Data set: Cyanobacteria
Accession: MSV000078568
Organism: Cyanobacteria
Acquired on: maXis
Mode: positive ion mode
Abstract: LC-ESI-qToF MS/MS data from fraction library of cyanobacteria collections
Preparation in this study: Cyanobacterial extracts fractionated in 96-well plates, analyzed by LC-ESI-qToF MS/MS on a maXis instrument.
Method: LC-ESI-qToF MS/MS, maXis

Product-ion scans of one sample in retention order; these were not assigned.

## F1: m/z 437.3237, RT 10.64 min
strong (>30%): 129.9852 171.0624 184.2166 184.8850 243.9538 255.1304 298.9691 320.8640 325.8427 362.1931 371.1660 371.2234 418.4254 419.1543

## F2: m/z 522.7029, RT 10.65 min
strong (>30%): 130.1620 158.9690 184.8922 200.8639 270.3169 282.3253 320.8632 386.9038 388.8516 399.1636 441.2896 503.3185 519.3080 520.5823

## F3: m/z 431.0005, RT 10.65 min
strong (>30%): 226.9513
medium (5-30%): 133.0816 149.0245 158.9629 177.1238 327.2084 352.2755 361.2955 364.9697 374.2653 428.2335 429.1664 429.2470 429.3105

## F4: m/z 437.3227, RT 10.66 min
strong (>30%): 184.8857 185.0815 185.8837 252.8789 268.9629 276.9808 306.8886 320.8580 354.1228 367.1930 369.3084 401.2136 434.5068 434.7557

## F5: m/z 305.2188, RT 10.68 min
strong (>30%): 179.1422 198.0818 288.1079 303.1420

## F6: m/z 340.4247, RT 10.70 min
strong (>30%): 235.1109 250.9772 309.1971 321.3073 326.1727 327.1960

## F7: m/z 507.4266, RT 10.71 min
strong (>30%): 132.9876 156.9409 158.9599 256.3041 298.1744 300.9651 361.2238 427.2982 441.2926 442.2989 504.3632 505.1902 505.3097 505.3473

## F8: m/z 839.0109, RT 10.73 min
strong (>30%): 226.9513 702.8621
medium (5-30%): 158.9632 227.9527 294.9360 362.9222 430.9131 496.5743 498.9032 566.8906 567.9003 634.8876 719.8901 770.8513

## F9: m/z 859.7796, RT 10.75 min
strong (>30%): 441.2969
medium (5-30%): 226.9545 442.3011 443.3033
weak (<5%): 256.9550 269.1367 312.1931 315.0721 315.1581 320.8651 402.8505 439.2690 485.3846 517.2077

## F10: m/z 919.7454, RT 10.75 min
strong (>30%): 226.9499 441.2855 476.2561 531.2368 573.2495 591.2618 592.2648 677.2998 678.2924
medium (5-30%): 306.8976 532.2401 659.3071 660.2861 832.5347

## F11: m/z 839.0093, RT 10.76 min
strong (>30%): 226.9539
medium (5-30%): 227.9553 230.9397 265.9657 297.1042 362.9326 430.9164 483.8957 498.9009 566.8881 634.8795 651.8707 702.8600 771.4792

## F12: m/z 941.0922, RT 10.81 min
strong (>30%): 227.0067 522.7178 523.7269
medium (5-30%): 158.9992 228.0052 266.0332 558.4031 591.4330 635.0255 641.3958 699.4392 700.4490 771.0379 823.6899

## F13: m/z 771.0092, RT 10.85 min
strong (>30%): 227.0605 363.1038 431.1211 567.1658 635.1780
medium (5-30%): 198.0823 228.0611 295.0818 407.3027 429.1310 441.5254 442.5128 499.1429 703.2027

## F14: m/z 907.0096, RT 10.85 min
strong (>30%): 227.0594 494.8020 903.9969
medium (5-30%): 159.0377 266.0912 295.0839 431.1216 499.1511 513.4890 703.2029 773.2280 885.9761 886.9808 904.9987

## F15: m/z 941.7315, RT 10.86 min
strong (>30%): 227.0609 522.8478 523.8527
medium (5-30%): 363.0969 405.1165 431.1161 508.4592 531.9672 537.4844 568.1613 699.6144 700.6234 771.2214 830.0943

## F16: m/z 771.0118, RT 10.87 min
strong (>30%): 159.0395 227.0622 499.1407
medium (5-30%): 243.2789 244.0618 329.3969 363.1015 431.1254 431.1966 501.0630 567.1680 635.1736 665.8505 703.2020

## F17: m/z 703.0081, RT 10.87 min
strong (>30%): 227.0618 431.1191
medium (5-30%): 159.0394 317.0882 361.0690 363.0974 402.1401 432.1288 499.1416 567.1644 617.2335 627.7505 635.1807 699.7276

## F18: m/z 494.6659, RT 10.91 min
strong (>30%): 159.0383 227.0609 455.5368
medium (5-30%): 216.1981 221.2549 241.2312 347.8943 363.1060 456.5284 464.0175 472.0217 491.5331 492.7846 493.0443

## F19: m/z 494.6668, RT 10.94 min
strong (>30%): 227.0628 363.1017
medium (5-30%): 152.0488 159.0431 271.2945 400.6581 403.2277 427.9255 451.4187 455.5281 460.9703 474.5159 491.5547 492.5341

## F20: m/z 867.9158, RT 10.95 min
strong (>30%): 227.0592 441.5087 442.5168
medium (5-30%): 295.0787 337.0956 363.1054 389.0372 390.0370 431.1190 441.7578 455.5307 499.1346 635.1732 798.1523

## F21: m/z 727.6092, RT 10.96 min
strong (>30%): 159.0361 187.1935 227.0613 253.0036 254.0043 282.0756 321.0225 525.0793 526.0693 685.7618 686.7738 705.8322 725.7428 725.9268

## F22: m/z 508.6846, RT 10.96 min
strong (>30%): 159.0344 441.5052 442.5088
medium (5-30%): 142.1256 156.1470 227.0564 266.0914 318.9527 389.0263 429.4324 466.7385 467.7193 471.3160 472.0162

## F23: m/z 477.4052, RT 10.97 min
strong (>30%): 135.0686 209.1392 239.0132 256.0575 271.1148 309.1599 341.2510 385.9274 441.9866 459.4874 460.4948 475.0444 475.3543 475.5155

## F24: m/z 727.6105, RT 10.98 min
strong (>30%): 169.1707 177.0707 227.0618 457.0621 550.9744 661.6785 685.7854 725.7796 725.9384
medium (5-30%): 135.0744 159.0449 176.0842 254.1845 305.3173

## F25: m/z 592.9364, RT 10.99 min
strong (>30%): 165.1668 173.1613 184.9804 227.0626 243.2497 253.0009 253.0878 266.0929 456.5261 457.0523 519.0482 574.7902 590.3492 590.7064

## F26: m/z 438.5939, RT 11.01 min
strong (>30%): 189.1043 233.1053 235.1334 279.0184 301.1141 305.0997 337.0795 347.3773 371.3385 394.9759 397.0671 414.2386 435.4330 436.5106

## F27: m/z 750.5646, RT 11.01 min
strong (>30%): 709.7220 710.7275 711.7264 712.7300
medium (5-30%): 265.0683 266.0927 494.7726 683.7462 693.6749 694.6841 706.7464 713.7301 747.2081 748.2230

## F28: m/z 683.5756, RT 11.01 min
strong (>30%): 227.0606 613.6243 681.7428 681.7856 681.8915
medium (5-30%): 208.1328 282.0753 305.2805 323.0331 346.9620 405.3790 443.0202 516.2548 680.7823

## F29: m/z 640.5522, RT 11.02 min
strong (>30%): 213.1671 227.0566 233.1053 261.2585 312.0815 325.0788 330.4077 573.3031 637.6201 637.7014 637.8478 638.8492 638.9147
medium (5-30%): 205.1688

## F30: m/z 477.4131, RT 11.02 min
strong (>30%): 135.0699 142.1266 149.0981 174.2012 227.0646 321.3683 371.3444 374.7372 441.4591 441.5092 443.0034 459.4954 475.2599 475.5186
